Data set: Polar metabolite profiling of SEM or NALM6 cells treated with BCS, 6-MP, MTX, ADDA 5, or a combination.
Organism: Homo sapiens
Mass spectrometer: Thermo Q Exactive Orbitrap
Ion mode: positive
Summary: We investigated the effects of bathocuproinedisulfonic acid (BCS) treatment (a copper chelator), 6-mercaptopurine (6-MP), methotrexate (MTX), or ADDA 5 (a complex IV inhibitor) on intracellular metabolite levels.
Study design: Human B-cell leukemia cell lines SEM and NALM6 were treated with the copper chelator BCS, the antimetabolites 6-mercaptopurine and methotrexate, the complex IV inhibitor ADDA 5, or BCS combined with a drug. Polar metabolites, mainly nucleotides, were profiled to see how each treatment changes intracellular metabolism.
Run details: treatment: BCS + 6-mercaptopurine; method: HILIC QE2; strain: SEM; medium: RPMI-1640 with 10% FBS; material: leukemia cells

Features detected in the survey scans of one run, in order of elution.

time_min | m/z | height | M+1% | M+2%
2.80 | 205.120 | 2.2e5 | - | -
2.80 | 288.156 | 1.7e5 | - | -
2.80 | 270.146 | 1.6e5 | - | -
2.80 | 126.087 | 1.6e5 | - | -
2.80 | 126.087 | 1.5e5 | - | -
2.80 | 185.140 | 1.4e5 | - | -
2.83 | 797.623 | 8.2e5 | - | -
2.83 | 795.607 | 8.1e5 | - | -
2.83 | 836.613 | 6.3e5 | - | -
2.83 | 790.622 | 6.2e5 | - | -
2.83 | 747.572 | 5.9e5 | - | -
2.83 | 84.509 | 5.8e5 | - | -
2.83 | 813.618 | 5.2e5 | - | -
2.83 | 744.589 | 5.1e5 | - | -
2.83 | 772.582 | 4.9e5 | - | -
2.83 | 814.630 | 4.7e5 | - | -
2.83 | 323.087 | 3.6e5 | - | -
2.83 | 663.453 | 3.4e5 | - | -
2.83 | 87.399 | 2.8e5 | - | -
2.83 | 460.203 | 2.8e5 | - | -
2.83 | 84.620 | 2.6e5 | - | -
2.83 | 227.183 | 2.1e5 | - | -
2.83 | 367.078 | 1.8e5 | - | -
2.83 | 98.079 | 1.7e5 | - | -
2.83 | 796.583 | 1.6e5 | - | -
2.83 | 338.098 | 1.6e5 | - | -
2.83 | 158.129 | 1.6e5 | - | -
2.85 | 72.044 | 1.9e5 | - | -
2.88 | 98.047 | 8.2e5 | - | -
2.88 | 99.068 | 5.2e5 | - | -
2.88 | 299.087 | 2.2e5 | - | -
2.90 | 212.055 | 1.5e6 | - | -
2.90 | 256.093 | 5.4e5 | - | -
2.90 | 355.005 | 3.9e5 | - | -
2.90 | 337.103 | 2.7e5 | - | -
2.90 | 225.087 | 1.9e5 | - | -
2.90 | 135.080 | 1.8e5 | - | -
2.90 | 88.051 | 1.7e5 | - | -
2.90 | 338.341 | 1.5e5 | - | -
2.90 | 127.061 | 1.5e5 | - | -
2.93 | 101.107 | 5.1e5 | - | -
2.93 | 115.123 | 1.5e5 | - | -
2.93 | 173.092 | 1.4e5 | - | -
2.95 | 134.081 | 3.0e5 | - | -
2.95 | 159.088 | 1.3e5 | - | -
2.98 | 183.076 | 9.2e5 | - | -
2.98 | 418.024 | 3.1e5 | - | -
2.98 | 380.167 | 2.5e5 | - | -
2.98 | 201.098 | 2.1e5 | - | -
2.98 | 210.087 | 1.9e5 | - | -
2.98 | 208.083 | 1.5e5 | - | -
3.00 | 102.055 | 7.0e5 | - | -
3.00 | 201.087 | 3.0e5 | - | -
3.00 | 269.076 | 2.0e5 | - | -
3.00 | 157.035 | 1.9e5 | - | -
3.00 | 124.040 | 1.7e5 | - | -
3.03 | 80.021 | 2.5e5 | - | -
3.03 | 120.048 | 2.2e5 | - | -
3.03 | 800.614 | 1.5e5 | - | -
3.03 | 200.055 | 1.4e5 | - | -
3.03 | 338.098 | 1.4e5 | - | -
3.05 | 170.092 | 9.5e5 | - | -
3.05 | 145.097 | 5.3e5 | - | -
3.05 | 184.108 | 4.2e5 | - | -
3.05 | 227.066 | 3.7e5 | - | -
3.05 | 170.118 | 3.4e5 | - | -
3.05 | 103.050 | 3.2e5 | - | -
3.05 | 355.063 | 2.6e5 | - | -
3.05 | 174.088 | 2.5e5 | - | -
3.05 | 159.076 | 2.2e5 | - | -
3.05 | 203.093 | 2.1e5 | - | -
3.05 | 150.027 | 2.0e5 | - | -
3.05 | 143.093 | 1.8e5 | - | -
3.05 | 275.125 | 1.8e5 | - | -
3.05 | 239.114 | 1.7e5 | - | -
3.05 | 139.123 | 1.6e5 | - | -
3.05 | 293.135 | 1.6e5 | - | -
3.05 | 225.134 | 1.5e5 | - | -
3.08 | 136.112 | 2.4e5 | - | -
3.08 | 147.092 | 1.9e5 | - | -
3.08 | 110.060 | 1.8e5 | - | -
3.08 | 181.991 | 1.8e5 | - | -
3.08 | 176.082 | 1.6e5 | - | -
3.08 | 214.109 | 1.6e5 | - | -
3.08 | 196.072 | 1.5e5 | - | -
3.10 | 417.020 | 1.5e6 | - | -
3.10 | 325.102 | 3.6e5 | - | -
3.10 | 396.085 | 3.3e5 | - | -
3.10 | 129.075 | 3.2e5 | - | -
3.10 | 79.024 | 1.9e5 | - | -
3.10 | 150.074 | 1.6e5 | - | -
3.10 | 168.066 | 1.5e5 | - | -
3.10 | 139.070 | 1.5e5 | - | -
3.12 | 212.095 | 1.3e6 | - | -
3.12 | 304.299 | 1.1e6 | 27 | -
3.12 | 269.099 | 9.3e5 | 19 | -
3.12 | 290.086 | 6.1e5 | - | -
3.12 | 420.331 | 5.9e5 | - | -
3.12 | 280.136 | 5.3e5 | - | -
3.12 | 271.092 | 5.3e5 | - | -
3.12 | 232.081 | 4.9e5 | - | -
3.12 | 190.098 | 4.6e5 | - | -
3.12 | 243.097 | 4.4e5 | - | -
3.12 | 180.113 | 4.3e5 | - | -
3.12 | 332.331 | 4.1e5 | - | -
3.12 | 316.066 | 3.0e5 | - | -
3.12 | 211.082 | 2.6e5 | - | -
3.12 | 135.080 | 2.4e5 | - | -
3.12 | 91.050 | 2.4e5 | - | -
3.12 | 157.108 | 2.3e5 | - | -
3.12 | 240.080 | 2.1e5 | - | -
3.12 | 216.087 | 2.0e5 | - | -
3.12 | 142.123 | 2.0e5 | - | -
3.12 | 179.112 | 1.6e5 | - | -
3.12 | 227.103 | 1.6e5 | - | -
3.12 | 246.135 | 1.6e5 | - | -
3.12 | 161.092 | 1.4e5 | - | -
3.15 | 174.128 | 3.0e5 | - | -
3.15 | 86.073 | 2.6e5 | - | -
3.15 | 82.048 | 2.2e5 | - | -
3.15 | 254.124 | 2.1e5 | - | -
3.15 | 70.065 | 1.8e5 | - | -
3.15 | 128.071 | 1.5e5 | - | -
3.15 | 174.076 | 1.4e5 | - | -
3.15 | 256.263 | 1.4e5 | - | -
3.15 | 172.141 | 1.3e5 | - | -
3.17 | 102.091 | 1.5e5 | - | -
3.20 | 107.060 | 1.3e6 | - | -
3.20 | 109.076 | 1.2e6 | - | -
3.20 | 194.140 | 8.2e5 | - | -
3.20 | 233.151 | 3.9e5 | - | -
3.20 | 169.145 | 3.1e5 | - | -
3.20 | 245.151 | 2.6e5 | - | -
3.20 | 218.140 | 2.3e5 | - | -
3.20 | 193.090 | 2.0e5 | - | -
3.20 | 196.156 | 1.8e5 | - | -
3.20 | 82.065 | 1.8e5 | - | -
3.20 | 139.106 | 1.5e5 | - | -
3.20 | 207.135 | 1.5e5 | - | -
3.22 | 141.066 | 7.2e5 | - | -
3.22 | 156.113 | 4.4e5 | - | -
3.22 | 218.104 | 3.6e5 | - | -
3.22 | 160.072 | 2.5e5 | - | -
3.22 | 114.055 | 2.3e5 | - | -
3.22 | 235.119 | 2.0e5 | - | -
3.22 | 132.066 | 2.0e5 | - | -
3.22 | 119.060 | 1.9e5 | - | -
3.22 | 249.109 | 1.8e5 | - | -
3.22 | 237.098 | 1.8e5 | - | -
3.22 | 433.330 | 1.8e5 | - | -
3.22 | 306.263 | 1.6e5 | - | -
3.22 | 147.055 | 1.5e5 | - | -
3.22 | 146.071 | 1.4e5 | - | -
3.22 | 420.318 | 1.2e5 | - | -
3.25 | 482.905 | 6.8e5 | - | -
3.25 | 340.113 | 5.1e5 | - | -
3.25 | 752.556 | 5.0e5 | - | -
3.25 | 198.087 | 3.1e5 | - | -
3.25 | 157.170 | 2.5e5 | - | -
3.25 | 257.113 | 1.9e5 | - | -
3.25 | 498.879 | 1.9e5 | - | -
3.25 | 297.108 | 1.7e5 | - | -
3.25 | 72.081 | 1.5e5 | - | -
3.25 | 279.120 | 1.4e5 | - | -
3.27 | 253.104 | 3.1e5 | - | -
3.27 | 311.073 | 2.9e5 | - | -
3.27 | 303.071 | 1.6e5 | - | -
3.27 | 283.056 | 1.2e5 | - | -
3.30 | 196.108 | 3.3e5 | - | -
3.30 | 221.103 | 2.8e5 | - | -
3.30 | 193.072 | 1.9e5 | - | -
3.30 | 221.114 | 1.7e5 | - | -
3.35 | 101.107 | 5.3e5 | - | -
3.35 | 154.990 | 4.1e5 | - | -
3.35 | 179.027 | 2.7e5 | - | -
3.35 | 98.060 | 2.4e5 | - | -
3.35 | 125.107 | 2.3e5 | - | -
3.35 | 173.103 | 2.0e5 | - | -
3.35 | 266.124 | 2.0e5 | - | -
3.35 | 208.083 | 1.7e5 | - | -
3.40 | 289.091 | 8.1e5 | - | -
3.40 | 198.099 | 2.3e5 | - | -
3.40 | 262.129 | 1.7e5 | - | -
3.42 | 910.848 | 2.8e5 | - | -
3.42 | 905.892 | 2.3e5 | - | -
3.42 | 135.080 | 2.1e5 | - | -
3.42 | 468.903 | 2.0e5 | - | -
3.42 | 207.074 | 1.6e5 | - | -
3.44 | 139.074 | 1.1e6 | - | -
3.44 | 352.320 | 1.3e5 | - | -
3.44 | 239.175 | 1.2e5 | - | -
3.47 | 86.079 | 1.5e6 | - | -
3.47 | 76.039 | 1.4e6 | - | -
3.47 | 82.053 | 1.4e6 | - | -
3.47 | 107.060 | 1.1e6 | - | -
3.47 | 86.084 | 7.3e5 | - | -
3.47 | 99.068 | 5.0e5 | - | -
3.47 | 72.068 | 5.0e5 | - | -
3.47 | 86.073 | 2.5e5 | - | -
3.49 | 112.051 | 1.2e6 | - | -
3.49 | 142.050 | 5.0e5 | - | -
3.49 | 96.068 | 4.2e5 | - | -
3.49 | 116.071 | 2.0e5 | - | -
3.49 | 201.087 | 2.0e5 | - | -
3.49 | 141.113 | 1.7e5 | - | -
3.49 | 166.117 | 1.6e5 | - | -
3.49 | 154.134 | 1.6e5 | - | -
3.49 | 70.065 | 1.4e5 | - | -
3.52 | 290.086 | 1.2e6 | - | -
3.52 | 306.081 | 3.8e5 | - | -
3.52 | 100.039 | 3.5e5 | - | -
3.52 | 126.055 | 2.6e5 | - | -
3.52 | 162.066 | 1.9e5 | - | -
3.52 | 239.149 | 1.5e5 | - | -
3.52 | 329.097 | 1.5e5 | - | -
3.52 | 206.066 | 1.4e5 | - | -
3.54 | 878.876 | 8.9e5 | 35 | 27
3.54 | 466.907 | 8.5e5 | - | -
3.54 | 152.071 | 6.1e5 | - | -
3.54 | 452.928 | 5.0e5 | - | -
3.54 | 288.071 | 3.7e5 | - | -
3.54 | 548.010 | 1.9e5 | - | -
3.54 | 134.060 | 1.7e5 | - | -
3.54 | 279.058 | 1.6e5 | - | -
3.54 | 459.993 | 1.4e5 | - | -
3.57 | 119.082 | 1.4e6 | - | -
3.57 | 101.035 | 1.4e6 | - | -
3.57 | 124.051 | 1.2e6 | - | -
3.57 | 232.154 | 7.8e5 | - | -
3.57 | 97.063 | 6.2e5 | - | -
3.57 | 199.119 | 5.8e5 | - | -
3.57 | 145.097 | 4.6e5 | - | -
3.57 | 98.075 | 3.7e5 | - | -
3.57 | 200.103 | 3.2e5 | - | -
3.57 | 225.098 | 2.9e5 | - | -
3.57 | 85.078 | 2.7e5 | - | -
3.57 | 250.129 | 2.6e5 | - | -
3.57 | 157.072 | 2.2e5 | - | -
3.57 | 71.060 | 2.1e5 | - | -
3.57 | 82.048 | 2.0e5 | - | -
3.57 | 270.097 | 2.0e5 | - | -
3.57 | 152.093 | 2.0e5 | - | -
3.57 | 251.125 | 1.9e5 | - | -
3.57 | 212.103 | 1.9e5 | - | -
3.57 | 210.087 | 1.7e5 | - | -
3.57 | 215.114 | 1.7e5 | - | -
3.57 | 261.109 | 1.6e5 | - | -
3.57 | 98.060 | 1.5e5 | - | -
3.57 | 168.088 | 1.4e5 | - | -
3.57 | 169.061 | 1.2e5 | - | -
3.59 | 117.066 | 1.3e6 | - | -
3.59 | 316.041 | 1.2e6 | 13 | -
3.59 | 131.081 | 6.8e5 | - | -
3.59 | 172.072 | 5.4e5 | - | -
3.59 | 129.066 | 5.3e5 | - | -
3.59 | 209.103 | 4.5e5 | - | -
3.59 | 172.108 | 3.4e5 | - | -
3.59 | 341.036 | 3.3e5 | - | -
3.59 | 166.061 | 2.4e5 | - | -
3.59 | 86.073 | 2.3e5 | - | -
3.59 | 239.114 | 2.2e5 | - | -
3.59 | 203.104 | 2.1e5 | - | -
3.59 | 377.166 | 1.9e5 | - | -
3.59 | 238.093 | 1.7e5 | - | -
3.59 | 189.077 | 1.6e5 | - | -
3.59 | 219.099 | 1.4e5 | - | -
3.59 | 241.119 | 1.4e5 | - | -
3.59 | 118.061 | 1.3e5 | - | -
3.59 | 164.118 | 1.3e5 | - | -
3.61 | 186.087 | 4.4e5 | - | -
3.61 | 135.080 | 1.8e5 | - | -
3.64 | 103.050 | 3.0e5 | - | -
3.64 | 115.039 | 2.2e5 | - | -
3.64 | 211.071 | 2.2e5 | - | -
3.64 | 198.099 | 2.0e5 | - | -
3.64 | 289.140 | 1.3e5 | - | -
3.66 | 131.034 | 6.5e5 | - | -
3.66 | 114.068 | 2.3e5 | - | -
3.66 | 359.108 | 2.2e5 | - | -
3.66 | 124.071 | 2.2e5 | - | -
3.66 | 106.050 | 1.4e5 | - | -
3.69 | 269.046 | 3.2e5 | - | -
3.69 | 235.007 | 2.6e5 | - | -
3.69 | 179.064 | 2.1e5 | - | -
3.71 | 786.599 | 1.4e6 | - | -
3.71 | 873.921 | 1.2e6 | 40 | 34
3.71 | 127.087 | 1.0e6 | - | -
3.71 | 174.076 | 5.3e5 | - | -
3.71 | 186.076 | 4.4e5 | - | -
3.71 | 153.066 | 3.9e5 | - | -
3.71 | 474.009 | 3.0e5 | - | -
3.71 | 165.066 | 2.6e5 | - | -
3.71 | 812.612 | 2.2e5 | - | -
3.71 | 262.092 | 2.0e5 | - | -
3.71 | 794.603 | 1.9e5 | - | -
3.71 | 177.066 | 1.9e5 | - | -
3.71 | 163.061 | 1.8e5 | - | -
3.71 | 663.452 | 1.8e5 | - | -
3.71 | 218.140 | 1.7e5 | - | -
3.71 | 203.093 | 1.6e5 | - | -
3.71 | 246.134 | 1.6e5 | - | -
3.71 | 120.068 | 1.6e5 | - | -
3.71 | 202.071 | 1.5e5 | - | -
3.71 | 154.134 | 1.5e5 | - | -
3.71 | 261.145 | 1.4e5 | - | -
3.71 | 153.102 | 1.3e5 | - | -
3.71 | 146.071 | 1.3e5 | - | -
3.71 | 421.334 | 1.3e5 | - | -
3.71 | 163.133 | 1.3e5 | - | -
3.74 | 143.082 | 1.2e6 | - | -
3.74 | 168.066 | 9.6e5 | - | -
3.74 | 171.076 | 6.6e5 | - | -
3.74 | 846.903 | 3.0e5 | - | -
3.74 | 144.066 | 1.9e5 | - | -
3.74 | 480.949 | 1.8e5 | - | -
3.74 | 316.066 | 1.6e5 | - | -
3.76 | 513.020 | 2.5e5 | - | -
3.78 | 76.039 | 1.5e6 | - | -
3.78 | 101.035 | 1.4e6 | - | -
3.78 | 150.055 | 2.5e5 | - | -
3.78 | 166.061 | 1.8e5 | - | -
3.78 | 704.576 | 1.7e5 | - | -
3.78 | 147.067 | 1.6e5 | - | -
3.78 | 217.108 | 1.5e5 | - | -
3.78 | 223.083 | 1.4e5 | - | -
3.81 | 99.079 | 1.4e6 | - | -
3.81 | 82.053 | 1.1e6 | - | -
3.81 | 139.074 | 1.1e6 | - | -
3.81 | 107.060 | 8.7e5 | - | -
3.81 | 86.084 | 7.0e5 | - | -
3.81 | 98.047 | 7.0e5 | - | -
3.81 | 99.068 | 5.0e5 | - | -
3.81 | 96.056 | 4.4e5 | - | -
3.81 | 72.068 | 4.2e5 | - | -
3.81 | 124.124 | 3.8e5 | - | -
3.81 | 98.075 | 3.2e5 | - | -
3.81 | 98.068 | 3.1e5 | - | -
3.81 | 80.049 | 2.2e5 | - | -
3.81 | 124.102 | 1.9e5 | - | -
3.81 | 271.092 | 1.8e5 | - | -
3.81 | 176.082 | 1.6e5 | - | -
3.83 | 479.945 | 7.6e5 | - | -
3.83 | 412.935 | 3.2e5 | - | -
3.83 | 227.103 | 1.8e5 | - | -
3.86 | 213.087 | 1.0e6 | - | -
3.86 | 344.116 | 6.2e5 | - | -
3.86 | 449.968 | 3.6e5 | - | -
3.86 | 196.060 | 1.6e5 | - | -
3.88 | 155.045 | 1.8e5 | - | -
3.88 | 141.114 | 1.5e5 | - | -
3.93 | 335.105 | 8.9e5 | 17 | -
3.93 | 324.017 | 4.6e5 | - | -
3.93 | 446.010 | 4.4e5 | - | -
3.93 | 411.944 | 4.0e5 | - | -
3.93 | 342.027 | 3.3e5 | - | -
3.93 | 214.090 | 2.2e5 | - | -
3.93 | 428.951 | 2.2e5 | - | -
3.93 | 242.066 | 1.9e5 | - | -
3.93 | 266.124 | 1.7e5 | - | -
3.93 | 174.088 | 1.7e5 | - | -
3.93 | 251.125 | 1.6e5 | - | -
3.93 | 255.098 | 1.5e5 | - | -
3.93 | 158.056 | 1.2e5 | - | -
3.95 | 232.081 | 9.3e5 | - | -
3.95 | 252.108 | 3.9e5 | - | -
3.95 | 99.068 | 3.5e5 | - | -
3.95 | 214.071 | 2.5e5 | - | -
3.95 | 133.076 | 2.3e5 | - | -
3.95 | 230.066 | 1.8e5 | - | -
3.95 | 179.112 | 1.3e5 | - | -
3.98 | 258.108 | 2.7e5 | - | -
3.98 | 135.080 | 1.8e5 | - | -
3.98 | 420.318 | 1.2e5 | - | -
4.00 | 104.071 | 6.1e5 | - | -
4.00 | 272.999 | 2.7e5 | - | -
4.00 | 359.054 | 1.8e5 | - | -
4.00 | 209.056 | 1.5e5 | - | -
4.03 | 287.015 | 4.1e5 | - | -
4.03 | 668.971 | 1.5e5 | - | -
4.05 | 124.091 | 9.8e5 | - | -
4.10 | 187.071 | 2.4e5 | - | -
4.12 | 99.092 | 8.6e5 | - | -
4.12 | 74.096 | 8.4e5 | - | -
4.12 | 193.109 | 7.0e5 | - | -
4.12 | 101.107 | 6.8e5 | - | -
4.12 | 116.082 | 6.8e5 | - | -
4.12 | 124.051 | 6.6e5 | - | -
4.12 | 131.082 | 5.9e5 | - | -
4.12 | 102.066 | 5.5e5 | - | -
4.12 | 100.051 | 5.3e5 | - | -
4.12 | 86.060 | 5.0e5 | - | -
4.12 | 168.077 | 5.0e5 | - | -
4.12 | 182.092 | 4.6e5 | - | -
4.12 | 184.108 | 4.6e5 | - | -
4.12 | 157.097 | 4.3e5 | - | -
4.12 | 145.097 | 4.1e5 | - | -
4.12 | 117.102 | 4.0e5 | - | -
4.12 | 207.124 | 3.3e5 | - | -
4.12 | 154.050 | 3.2e5 | - | -
4.12 | 146.092 | 2.2e5 | - | -
